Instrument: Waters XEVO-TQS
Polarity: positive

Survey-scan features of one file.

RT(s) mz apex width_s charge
168 146.489 1.4e7 106 -
168 128.174 4.4e6 16 -
168 127.982 3.6e6 27 -
168 125.805 2.7e6 41 -
168 104.159 2.1e6 12 -
168 87.508 1.8e6 16 -
170 101.021 2.6e6 37 -
170 129.263 2.3e6 47 -
170 221.091 2.2e6 33 -
172 237.868 3.0e6 20 -
172 149.563 2.6e6 18 -
172 149.243 2.5e6 12 -
174 222.436 4.1e6 100 -
174 292.936 3.4e6 27 -
174 171.464 3.3e6 39 -
174 179.276 3.2e6 39 -
174 193.620 3.0e6 37 -
174 178.828 2.7e6 37 -
174 101.277 2.6e6 29 -
174 223.012 2.3e6 18 -
174 222.884 2.3e6 14 -
174 236.780 2.3e6 16 -
174 145.785 2.1e6 33 -
176 371.051 6.9e6 10 -
176 110.947 6.6e6 16 -
176 370.859 5.2e6 10 -
176 122.026 4.3e6 133 -
176 194.965 3.9e6 90 -
176 110.691 3.7e6 18 -
176 177.227 3.3e6 102 -
176 113.701 2.8e6 53 -
176 218.914 2.6e6 14 -
176 88.405 2.3e6 24 -
176 138.740 2.1e6 10 -
176 249.266 2.1e6 12 -
176 282.947 1.9e6 14 -
178 114.213 3.4e6 120 -
178 235.307 2.7e6 65 -
178 237.676 2.5e6 37 -
178 163.843 2.5e6 18 -
178 198.999 2.2e6 108 -
178 227.559 2.1e6 12 -
178 206.940 1.8e6 16 -
180 68.487 2.7e6 12 -
180 194.837 2.6e6 12 -
180 280.450 2.3e6 31 -
183 224.229 5.2e6 16 -
183 223.653 2.9e6 27 -
183 234.923 2.5e6 47 -
183 163.779 2.4e6 20 -
183 222.820 2.1e6 29 -
185 130.479 3.7e6 18 -
185 252.788 2.7e6 16 -
185 161.410 2.1e6 20 -
185 104.159 1.8e6 10 -
187 101.982 2.9e6 16 -
187 237.420 2.9e6 55 -
187 103.711 2.6e6 20 -
189 149.115 3.4e6 53 -
189 148.859 3.2e6 35 -
189 151.164 3.1e6 14 -
189 150.972 2.9e6 35 -
189 220.643 2.7e6 12 -
189 179.084 2.5e6 39 -
189 239.341 2.2e6 22 -
191 161.282 3.3e6 108 -
191 148.666 3.2e6 80 -
191 149.179 2.9e6 61 -
191 217.249 2.8e6 24 -
191 217.313 1.9e6 12 -
193 130.800 2.3e7 12 -
193 130.864 2.2e7 31 -
193 130.672 2.1e7 14 -
193 130.928 2.0e7 31 -
193 131.056 2.0e7 31 -
193 130.736 1.8e7 18 -
193 130.992 1.7e7 29 -
193 130.608 1.3e7 8 -
193 130.543 8.1e6 31 -
193 84.690 5.0e6 18 -
193 87.060 4.6e6 14 -
193 87.252 4.5e6 20 -
193 87.188 3.5e6 18 -
193 121.578 3.3e6 37 -
193 280.386 3.1e6 88 -
193 220.707 2.9e6 86 -
193 86.804 2.6e6 14 -
193 130.159 2.4e6 20 -
193 157.888 2.1e6 12 -
195 110.883 9.0e6 31 -
195 110.947 8.7e6 24 -
195 110.755 7.9e6 12 -
195 111.267 5.1e6 12 -
195 128.494 3.1e6 27 -
195 117.736 2.7e6 45 -
195 179.212 2.5e6 14 -
195 238.060 2.3e6 43 -
197 131.120 1.7e7 29 -
197 131.184 1.5e7 29 -
197 177.291 3.5e6 16 -
